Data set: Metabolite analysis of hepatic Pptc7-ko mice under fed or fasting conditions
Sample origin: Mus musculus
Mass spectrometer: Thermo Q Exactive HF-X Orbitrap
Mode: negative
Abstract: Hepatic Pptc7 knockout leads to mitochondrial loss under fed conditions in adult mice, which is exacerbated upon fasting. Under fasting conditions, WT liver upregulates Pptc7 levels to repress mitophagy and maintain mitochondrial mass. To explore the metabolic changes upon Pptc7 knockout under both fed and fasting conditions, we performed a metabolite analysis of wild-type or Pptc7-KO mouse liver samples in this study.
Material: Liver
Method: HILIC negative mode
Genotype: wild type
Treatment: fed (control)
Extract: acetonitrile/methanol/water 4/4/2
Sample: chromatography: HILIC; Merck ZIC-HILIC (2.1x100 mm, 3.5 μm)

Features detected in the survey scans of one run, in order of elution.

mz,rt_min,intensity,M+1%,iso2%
326.005,7.81,5.6e5,-,-
403.070,7.81,5.5e5,-,-
186.045,7.82,3.6e6,-,-
71.013,7.82,2.9e6,-,-
291.057,7.82,2.3e6,20,17
298.989,7.82,2.3e6,-,-
293.033,7.82,2.2e6,-,-
584.357,7.82,1.2e6,37,-
146.982,7.82,9.6e5,-,-
220.798,7.82,7.4e5,-,-
82.029,7.82,7.3e5,-,-
221.223,7.82,6.0e5,-,-
237.185,7.82,5.5e5,-,-
88.737,7.82,4.9e5,-,-
72.992,7.82,4.9e5,-,-
172.030,7.83,1.7e6,-,-
185.011,7.83,1.3e6,-,-
88.637,7.83,8.7e5,-,-
88.595,7.83,8.2e5,-,-
89.455,7.83,5.8e5,-,-
89.230,7.84,2.3e6,-,-
203.042,7.84,6.1e5,-,-
89.413,7.84,6.0e5,-,-
478.294,7.84,1.3e6,23,-
227.201,7.84,7.4e5,-,-
89.455,7.84,5.1e5,-,-
99.008,7.86,2.1e6,-,-
280.067,7.86,1.9e6,13,-
231.036,7.86,1.9e6,-,-
602.346,7.86,1.6e6,-,-
476.278,7.86,1.3e6,-,-
171.014,7.86,1.1e6,-,-
612.388,7.86,8.4e5,-,-
329.016,7.86,7.5e5,-,-
89.079,7.87,2.8e6,-,-
580.362,7.87,2.2e6,27,-
761.582,7.87,1.8e6,48,-
508.340,7.87,1.3e6,35,-
687.543,7.87,5.2e5,-,-
98.024,7.87,4.9e5,-,-
272.081,7.88,5.8e5,-,-
129.018,7.90,1.8e6,-,-
148.906,7.90,1.7e6,-,-
220.032,7.90,1.4e6,-,-
143.020,7.90,1.1e6,-,-
205.867,7.90,6.2e5,-,-
158.938,7.90,5.7e5,-,-
168.033,7.90,5.4e5,-,-
619.289,7.91,1.9e6,31,15
114.030,7.91,1.8e6,-,-
111.008,7.91,1.6e6,-,-
504.309,7.91,1.3e6,-,-
97.003,7.91,1.3e6,-,-
239.039,7.91,1.1e6,-,-
283.078,7.91,8.5e5,-,-
203.868,7.91,7.8e5,-,-
199.170,7.91,5.4e5,-,-
313.039,7.91,5.3e5,-,-
127.000,7.92,1.2e6,-,-
140.986,7.92,5.8e5,-,-
143.990,7.93,2.5e6,-,-
299.006,7.93,1.8e6,9,-
85.003,7.93,1.2e6,-,-
636.349,7.93,7.4e5,33,-
305.012,7.93,4.8e5,-,-
116.024,7.94,2.3e6,-,-
127.001,7.94,1.2e6,-,-
93.008,7.94,5.3e5,-,-
223.020,7.95,4.1e6,6,-
155.873,7.95,2.2e6,-,-
626.346,7.95,1.8e6,34,11
140.908,7.95,1.3e6,-,-
305.023,7.95,1.1e6,11,-
184.010,7.95,5.1e5,-,-
381.009,7.95,4.9e5,-,-
602.346,7.95,2.4e6,31,19
157.871,7.95,1.3e6,-,-
202.025,7.95,9.9e5,-,-
283.028,7.95,8.7e5,21,-
141.126,7.95,5.3e5,-,-
118.968,7.95,5.1e5,-,-
528.310,7.95,5.1e5,-,-
170.996,7.96,3.6e6,3,4
167.834,7.96,3.0e6,13,-
221.800,7.96,1.7e6,-,-
225.796,7.96,1.2e6,-,-
286.912,7.96,1.2e6,-,-
313.931,7.96,1.1e6,-,-
124.001,7.96,1.0e6,-,-
288.909,7.96,5.3e5,-,-
235.953,7.97,3.4e6,-,-
243.899,7.97,3.1e6,-,-
171.831,7.97,2.8e6,-,-
223.798,7.97,2.3e6,-,-
216.880,7.97,1.9e6,-,-
144.865,7.97,1.2e6,-,-
94.924,7.97,1.2e6,-,-
245.894,7.97,1.2e6,-,-
218.876,7.97,1.1e6,-,-
146.862,7.97,8.0e5,-,-
